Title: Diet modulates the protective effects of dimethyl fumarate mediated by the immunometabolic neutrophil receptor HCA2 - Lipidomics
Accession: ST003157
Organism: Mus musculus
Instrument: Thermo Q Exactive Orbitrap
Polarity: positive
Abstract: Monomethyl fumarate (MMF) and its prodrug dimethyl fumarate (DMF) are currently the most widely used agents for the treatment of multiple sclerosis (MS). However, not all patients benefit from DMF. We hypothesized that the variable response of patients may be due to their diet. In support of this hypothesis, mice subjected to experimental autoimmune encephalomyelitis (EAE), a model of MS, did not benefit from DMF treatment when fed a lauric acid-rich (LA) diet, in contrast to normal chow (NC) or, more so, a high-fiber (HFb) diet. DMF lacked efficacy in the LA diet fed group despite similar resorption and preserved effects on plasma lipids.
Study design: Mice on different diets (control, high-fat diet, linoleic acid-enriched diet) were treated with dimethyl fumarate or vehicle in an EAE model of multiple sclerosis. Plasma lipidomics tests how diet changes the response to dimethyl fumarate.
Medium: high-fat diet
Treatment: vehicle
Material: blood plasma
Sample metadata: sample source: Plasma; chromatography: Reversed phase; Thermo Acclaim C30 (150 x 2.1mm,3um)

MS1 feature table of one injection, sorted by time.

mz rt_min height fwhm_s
895.577 13.04 1.8e6 28
892.602 13.04 1.4e6 25
1014.562 13.04 1.3e6 26
1644.318 13.04 1.2e6 16
870.561 13.04 5.2e5 28
894.566 13.04 4.1e5 29
872.568 13.04 3.5e5 25
940.556 13.04 2.7e5 22
864.648 13.09 9.6e6 23
946.574 13.09 2.7e6 28
868.555 13.09 1.4e6 25
969.625 13.09 1.0e6 19
1037.612 13.09 6.0e5 12
960.594 13.09 4.9e5 32
1028.577 13.09 4.0e5 12
1150.536 13.09 3.3e5 16
1096.566 13.09 2.8e5 19
886.629 13.14 1.5e6 22
984.706 13.14 1.1e6 12
1479.136 13.14 1.0e6 12
1082.548 13.14 7.2e5 23
803.663 13.14 5.0e5 16
954.617 13.14 3.0e5 16
964.566 13.14 1.6e5 25
691.528 13.19 2.8e6 16
1482.906 13.19 1.2e6 16
686.573 13.19 1.0e6 13
929.734 13.19 9.7e5 16
1504.890 13.19 7.1e5 16
1189.791 13.19 6.8e5 13
1499.934 13.19 6.3e5 16
1167.811 13.19 5.9e5 16
734.607 13.19 5.8e5 22
669.544 13.19 4.6e5 13
663.576 13.19 2.8e5 31
1455.136 13.19 2.5e5 19
627.537 13.19 2.3e5 33
804.590 13.19 1.7e5 13
730.576 13.24 5.6e6 16
589.556 13.24 2.1e6 16
752.558 13.24 1.5e6 16
774.541 13.24 6.1e5 16
906.609 13.24 5.5e5 18
852.585 13.24 4.7e5 13
842.527 13.24 3.6e5 10
859.604 13.24 2.1e5 23
860.614 13.30 8.8e6 18
778.577 13.30 6.5e6 13
844.619 13.30 2.9e6 18
1398.149 13.30 2.7e6 13
698.256 13.30 2.5e6 13
875.623 13.30 2.1e6 15
778.618 13.30 1.7e6 15
1424.165 13.30 1.6e6 9
800.559 13.30 1.3e6 15
1395.188 13.30 1.3e6 9
928.602 13.30 1.2e6 20
756.636 13.30 7.7e5 13
738.625 13.30 7.6e5 13
943.612 13.30 6.1e5 17
968.713 13.30 5.5e5 30
1448.165 13.30 5.3e5 9
1011.599 13.30 4.6e5 17
1010.721 13.30 4.4e5 16
1079.588 13.30 3.2e5 14
921.594 13.30 2.9e5 22
588.558 13.30 2.8e5 9
638.560 13.30 2.8e5 12
772.588 13.30 2.7e5 25
576.572 13.30 2.6e5 13
1628.252 13.30 2.5e5 13
1372.135 13.30 2.2e5 14
912.607 13.30 2.2e5 17
996.592 13.30 2.2e5 19
805.558 13.30 1.7e5 16
854.661 13.30 1.6e5 20
889.642 13.30 1.6e5 17
605.585 13.35 6.5e6 12
609.534 13.35 4.3e6 12
626.514 13.35 2.4e6 12
1197.086 13.35 2.3e6 12
569.541 13.35 8.7e5 12
346.333 13.35 7.8e5 12
678.528 13.35 7.3e5 12
900.684 13.35 6.6e5 16
299.258 13.35 6.0e5 12
837.682 13.35 5.4e5 16
604.579 13.35 4.6e5 12
760.623 13.35 4.4e5 25
756.555 13.35 2.1e5 38
746.515 13.35 2.0e5 12
865.593 13.35 1.9e5 14
774.600 13.35 1.8e5 17
922.665 13.35 1.7e5 9
796.585 13.35 1.7e5 11
608.528 13.35 1.7e5 9
803.613 13.35 1.6e5 11
746.571 13.40 5.8e6 16
605.552 13.40 2.8e6 16
798.638 13.40 2.4e6 21
